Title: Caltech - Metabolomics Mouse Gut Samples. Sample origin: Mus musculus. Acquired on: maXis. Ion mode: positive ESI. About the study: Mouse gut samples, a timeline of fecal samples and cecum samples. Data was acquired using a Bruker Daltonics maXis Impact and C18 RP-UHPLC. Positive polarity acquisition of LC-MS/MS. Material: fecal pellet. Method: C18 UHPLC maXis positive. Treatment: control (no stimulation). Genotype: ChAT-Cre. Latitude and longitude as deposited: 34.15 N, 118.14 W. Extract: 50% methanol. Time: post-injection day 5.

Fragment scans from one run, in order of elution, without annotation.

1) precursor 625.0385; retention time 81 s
{"ms2": [[393.9722, 3.4], [413.9760, 1.8], [415.9726, 2.0], [455.9870, 2.2], [475.9938, 3.0], [477.9892, 5.4], [540.0070, 12.2], [558.0167, 3.9], [622.0286, 100.0], [623.0324, 20.6]]}

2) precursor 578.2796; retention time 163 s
{"ms2": [[130.0520, 4.6], [338.1726, 9.5], [384.1705, 7.9], [413.1702, 4.8], [437.1884, 6.5], [455.1989, 4.4], [466.2322, 4.7], [481.2263, 10.8], [494.2383, 4.5], [578.2807, 100.0]]}

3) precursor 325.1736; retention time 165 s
{"ms2": [[83.0452, 3.4], [124.0643, 6.1], [126.0566, 5.4], [193.0680, 3.5], [207.1111, 23.1], [225.1242, 22.6], [226.1268, 3.6], [325.1750, 100.0]]}

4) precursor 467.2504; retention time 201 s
{"ms2": [[84.0801, 12.2], [278.1868, 14.0], [320.1973, 49.2], [321.1995, 19.4], [362.2080, 21.9], [383.2285, 17.2], [425.2400, 100.0], [426.2428, 21.8], [465.2633, 19.0], [467.2496, 34.4]]}

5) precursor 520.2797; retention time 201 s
{"ms2": [[112.1117, 10.1], [206.1173, 100.0], [207.1234, 10.2], [220.1322, 27.6], [221.1337, 5.6], [277.1898, 27.9], [278.1920, 6.8], [425.2439, 36.8], [426.2495, 10.2], [520.2804, 63.1]]}

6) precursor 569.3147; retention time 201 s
{"ms2": [[70.0653, 4.9], [84.0816, 5.2], [116.0693, 5.5], [147.0403, 5.0], [569.3140, 100.0]]}

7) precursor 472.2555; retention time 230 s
{"ms2": [[89.0582, 6.3], [144.0806, 4.3], [149.0955, 7.5], [159.1156, 6.3], [271.0583, 7.4], [469.2429, 5.1], [469.7457, 4.6], [472.2587, 100.0]]}

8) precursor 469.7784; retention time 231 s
{"ms2": [[116.0698, 59.3], [133.0843, 53.7], [344.1705, 100.0]]}

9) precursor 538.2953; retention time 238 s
{"ms2": [[166.0851, 4.6], [536.2265, 5.0], [538.2950, 100.0]]}

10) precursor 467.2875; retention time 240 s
{"ms2": [[84.0785, 28.4], [194.1163, 100.0], [196.1315, 24.9], [237.1219, 12.9], [239.1345, 23.6], [350.2052, 56.0], [351.2132, 20.3], [368.2170, 14.0], [448.3403, 20.3], [467.2871, 26.4]]}

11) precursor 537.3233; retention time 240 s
{"ms2": [[148.0051, 4.5], [394.3101, 3.9], [412.3192, 4.1], [429.3483, 3.3], [430.3384, 2.9], [465.3716, 4.8], [501.4070, 4.3], [519.4163, 19.8], [520.4185, 4.8], [537.3251, 100.0]]}

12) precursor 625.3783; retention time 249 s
{"ms2": [[331.9533, 2.3], [393.9731, 2.5], [455.9867, 2.4], [475.9953, 2.8], [477.9898, 5.1], [540.0064, 12.0], [541.0117, 2.5], [558.0139, 3.7], [622.0287, 100.0], [623.0309, 24.0]]}

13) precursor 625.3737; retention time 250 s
{"ms2": [[393.9699, 2.9], [455.9876, 2.2], [475.9930, 3.1], [477.9890, 4.6], [540.0050, 11.3], [541.0099, 2.8], [558.0161, 4.0], [622.0290, 100.0], [623.0311, 24.5], [625.3766, 1.9]]}

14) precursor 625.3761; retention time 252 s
{"ms2": [[393.9702, 2.3], [415.9725, 1.9], [455.9880, 2.1], [475.9943, 2.5], [477.9895, 4.5], [540.0057, 11.2], [541.0120, 2.4], [558.0155, 2.7], [622.0284, 100.0], [623.0306, 23.0]]}

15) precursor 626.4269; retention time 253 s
{"ms2": [[416.9722, 2.9], [477.9891, 2.3], [478.9893, 4.0], [540.0077, 4.0], [541.0057, 13.3], [559.0240, 2.4], [622.0302, 2.9], [623.0318, 100.0], [624.0357, 30.6], [626.4225, 3.1]]}

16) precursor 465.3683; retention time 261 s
{"ms2": [[394.3098, 96.9], [395.3130, 41.2], [411.3377, 34.3], [412.3211, 59.8], [413.3275, 25.2], [429.3470, 39.8], [430.3332, 27.2], [447.3585, 34.5], [448.3478, 27.2], [465.3668, 100.0]]}

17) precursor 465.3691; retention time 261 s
{"ms2": [[394.3113, 100.0], [395.3130, 30.7], [411.3351, 24.5], [412.3253, 47.6], [413.3202, 13.1], [429.3510, 31.3], [430.3319, 27.2], [447.3587, 21.4], [448.3438, 12.7], [465.3696, 71.3]]}

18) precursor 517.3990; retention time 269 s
{"ms2": [[448.3422, 44.8], [503.3967, 48.6], [515.2798, 86.8], [515.3354, 100.0], [517.3996, 75.1]]}

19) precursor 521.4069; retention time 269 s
{"ms2": [[184.0728, 4.5], [201.1623, 3.2], [337.2541, 3.6], [450.3490, 8.7], [501.4170, 8.6], [503.3882, 4.0], [503.4188, 5.1], [519.2632, 4.1], [519.4171, 48.1], [521.4088, 100.0]]}

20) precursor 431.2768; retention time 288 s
{"ms2": [[129.0720, 3.7], [147.1185, 4.7], [161.1320, 6.0], [201.1542, 3.9], [337.2470, 5.3], [355.2609, 13.1], [429.2469, 3.9], [431.2776, 100.0]]}

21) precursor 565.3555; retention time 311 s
{"ms2": [[445.2241, 8.1], [455.2399, 4.6], [463.2339, 11.3], [464.2397, 6.0], [565.3551, 100.0]]}

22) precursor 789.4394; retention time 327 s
{"ms2": [[239.0499, 2.4], [313.0569, 2.5], [331.0639, 30.2], [332.0695, 4.8], [403.1989, 1.9], [481.3755, 3.3], [789.4404, 100.0]]}

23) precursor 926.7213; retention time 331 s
{"ms2": [[926.7200, 100.0]]}

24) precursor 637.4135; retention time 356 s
{"ms2": [[634.3591, 4.3], [637.4166, 100.0]]}

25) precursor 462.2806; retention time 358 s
{"ms2": [[289.2165, 8.6], [337.1155, 44.2], [343.1349, 9.8], [355.1249, 39.1], [373.1346, 45.3], [391.1465, 100.0], [392.1523, 21.0], [393.1508, 8.0], [409.1558, 60.5], [462.2767, 10.2]]}

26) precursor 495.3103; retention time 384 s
{"ms2": [[95.0847, 4.2], [184.0718, 39.7], [313.2712, 5.5], [493.2908, 16.4], [495.3099, 100.0]]}

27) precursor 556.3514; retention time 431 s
{"ms2": [[556.3515, 100.0], [556.8511, 58.4]]}

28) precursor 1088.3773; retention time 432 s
{"ms2": [[345.2445, 3.8], [467.3498, 53.9], [468.3516, 30.5], [644.0106, 100.0], [645.0083, 12.5], [646.0225, 5.4], [838.4837, 3.6]]}

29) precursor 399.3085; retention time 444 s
{"ms2": [[399.2757, 76.4], [399.3071, 100.0]]}

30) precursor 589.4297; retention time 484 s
{"ms2": [[589.3324, 3.7], [589.4306, 100.0]]}

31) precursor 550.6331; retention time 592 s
{"ms2": [[282.2847, 11.1], [296.2632, 5.7], [550.6326, 100.0]]}

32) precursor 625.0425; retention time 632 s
{"ms2": [[393.9695, 2.4], [413.9776, 1.7], [415.9741, 1.6], [455.9881, 2.5], [475.9938, 2.7], [477.9903, 4.3], [540.0059, 11.6], [558.0161, 4.1], [622.0288, 100.0], [623.0320, 18.0]]}

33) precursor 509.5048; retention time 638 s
{"ms2": [[226.2150, 18.7], [253.2628, 11.0], [254.2475, 100.0], [255.2515, 17.5], [271.2735, 12.2], [281.2953, 10.1], [282.2791, 78.9], [283.2838, 20.5], [299.3028, 9.3], [310.3105, 17.8]]}

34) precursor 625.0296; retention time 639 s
{"ms2": [[393.9701, 2.5], [415.9735, 1.6], [455.9883, 2.0], [475.9937, 3.0], [477.9876, 4.8], [540.0063, 11.3], [541.0101, 1.8], [558.0177, 3.9], [622.0288, 100.0], [623.0321, 19.8]]}

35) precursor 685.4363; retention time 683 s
{"ms2": [[559.5123, 1.8], [685.4348, 100.0]]}

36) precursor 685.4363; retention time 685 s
{"ms2": [[559.5181, 3.0], [560.5238, 1.0], [685.4363, 100.0]]}

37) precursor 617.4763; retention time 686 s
{"ms2": [[393.9701, 4.1], [415.9742, 3.8], [455.9978, 4.4], [476.0006, 5.4], [477.9854, 5.0], [540.0078, 21.8], [558.0182, 3.5], [559.5171, 100.0], [560.5197, 36.1], [561.5192, 5.0]]}

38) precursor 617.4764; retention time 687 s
{"ms2": [[393.9716, 6.7], [413.9675, 6.0], [455.9838, 6.3], [475.9998, 6.0], [540.0037, 29.7], [558.0138, 6.0], [559.5172, 100.0], [560.5230, 43.5], [561.5281, 8.5], [615.5807, 10.7]]}

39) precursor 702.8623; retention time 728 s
{"ms2": [[90.9752, 3.8], [158.9635, 26.2], [226.9505, 100.0], [227.9585, 3.8], [228.9561, 1.9], [291.8984, 1.5], [294.9383, 8.3], [362.9255, 19.2], [430.9121, 10.0], [432.9102, 1.1]]}

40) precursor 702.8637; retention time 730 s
{"ms2": [[90.9752, 9.4], [158.9623, 19.4], [226.9510, 100.0], [227.9529, 3.7], [294.9347, 4.4], [362.9264, 12.9], [430.9108, 4.5]]}
